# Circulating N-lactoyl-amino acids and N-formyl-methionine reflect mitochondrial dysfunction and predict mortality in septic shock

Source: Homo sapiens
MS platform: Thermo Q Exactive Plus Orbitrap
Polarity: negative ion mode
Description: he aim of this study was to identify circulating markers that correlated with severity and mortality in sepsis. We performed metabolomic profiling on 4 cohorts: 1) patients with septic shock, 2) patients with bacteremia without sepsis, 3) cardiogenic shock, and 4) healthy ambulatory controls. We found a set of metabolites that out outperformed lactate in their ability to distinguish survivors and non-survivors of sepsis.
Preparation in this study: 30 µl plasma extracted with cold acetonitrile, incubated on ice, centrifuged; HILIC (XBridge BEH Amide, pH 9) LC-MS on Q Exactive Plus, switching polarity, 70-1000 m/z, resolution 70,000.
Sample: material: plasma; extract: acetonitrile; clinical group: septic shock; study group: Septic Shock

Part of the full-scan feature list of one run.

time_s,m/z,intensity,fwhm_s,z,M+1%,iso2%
874,167.987,3.0e4,56,-,-,-
874,234.983,2.8e4,60,-,-,-
877,286.974,4.1e4,27,-,-,-
878,248.987,1.1e5,54,-,-,-
880,197.994,1.3e5,61,-,-,-
880,311.902,1.1e5,79,-,-,-
880,172.951,7.4e4,48,-,-,-
882,268.998,4.0e4,49,-,-,-
884,313.053,1.1e5,39,-,-,-
884,374.328,8.0e4,10,-,-,-
884,74.025,5.9e4,6,-,-,-
884,237.091,2.7e4,123,-,-,-
884,335.035,2.3e4,32,-,-,-
885,310.902,5.3e5,89,-,-,-
885,286.912,3.2e5,117,-,-,-
885,250.982,1.6e5,82,-,-,-
885,288.909,1.4e5,119,-,-,-
885,370.869,1.2e5,86,1,26,-
885,293.891,7.3e4,71,-,-,-
885,252.979,6.7e4,74,-,-,-
885,294.888,5.7e4,60,-,-,-
885,364.889,5.7e4,112,-,-,-
885,184.994,5.6e4,65,-,-,-
885,381.977,4.7e4,51,-,-,-
885,214.969,4.3e4,116,-,-,-
885,316.982,4.0e4,52,-,-,-
885,316.927,2.9e4,25,-,-,-
885,376.307,2.5e4,9,-,-,-
886,292.892,3.5e5,74,-,-,-
886,254.961,3.3e5,58,-,-,-
886,257.016,1.1e5,58,-,-,-
886,234.922,1.1e5,103,-,-,-
886,312.899,7.4e4,64,-,-,-
886,396.865,6.1e4,27,-,-,-
886,414.876,5.9e4,27,-,-,-
886,287.912,5.2e4,116,-,-,-
886,178.984,4.8e4,61,-,-,-
886,175.954,4.2e4,94,-,-,-
886,500.905,2.3e4,58,-,-,-
886,395.993,2.2e4,53,-,-,-
887,256.961,2.0e5,58,-,-,-
887,334.939,8.9e4,52,1,21,-
887,348.935,8.4e4,34,1,31,-
887,156.944,8.3e4,91,-,-,-
887,420.899,2.4e4,22,-,-,-
887,288.950,2.3e4,10,-,-,-
889,82.954,8.2e4,25,-,-,-
889,374.895,3.5e4,44,-,-,-
889,258.958,2.6e4,51,-,-,-
890,172.952,6.2e4,32,-,-,-
890,474.843,5.3e4,25,-,-,-
890,136.936,4.3e4,77,-,-,-
890,289.909,2.8e4,85,-,-,-
891,198.991,9.6e4,60,-,-,-
891,211.931,5.3e4,82,-,-,-
891,347.939,2.4e4,25,-,-,-
891,84.951,2.3e4,26,-,-,-
893,122.036,4.2e4,123,-,-,-
893,270.969,2.5e4,51,-,-,-
894,314.928,6.7e4,58,-,-,-
894,178.072,2.7e4,69,-,-,-
895,440.885,4.2e4,39,-,-,-
895,255.960,3.6e4,52,-,-,-
895,419.901,3.5e4,38,-,-,-
895,338.964,3.1e4,48,-,-,-
895,127.001,2.5e4,69,-,-,-
896,270.935,5.7e4,54,-,-,-
896,417.905,4.4e4,43,-,-,-
896,257.960,3.2e4,41,-,-,-
899,268.901,3.0e4,91,-,-,-
900,276.943,6.3e4,54,-,-,-
902,418.902,1.4e5,45,-,-,-
902,74.025,6.4e4,21,-,-,-
902,434.875,3.2e4,27,-,-,-
902,292.917,2.4e4,38,-,-,-
903,122.025,7.7e4,62,-,-,-
903,270.943,4.0e4,52,-,-,-
909,201.020,4.0e4,46,-,-,-
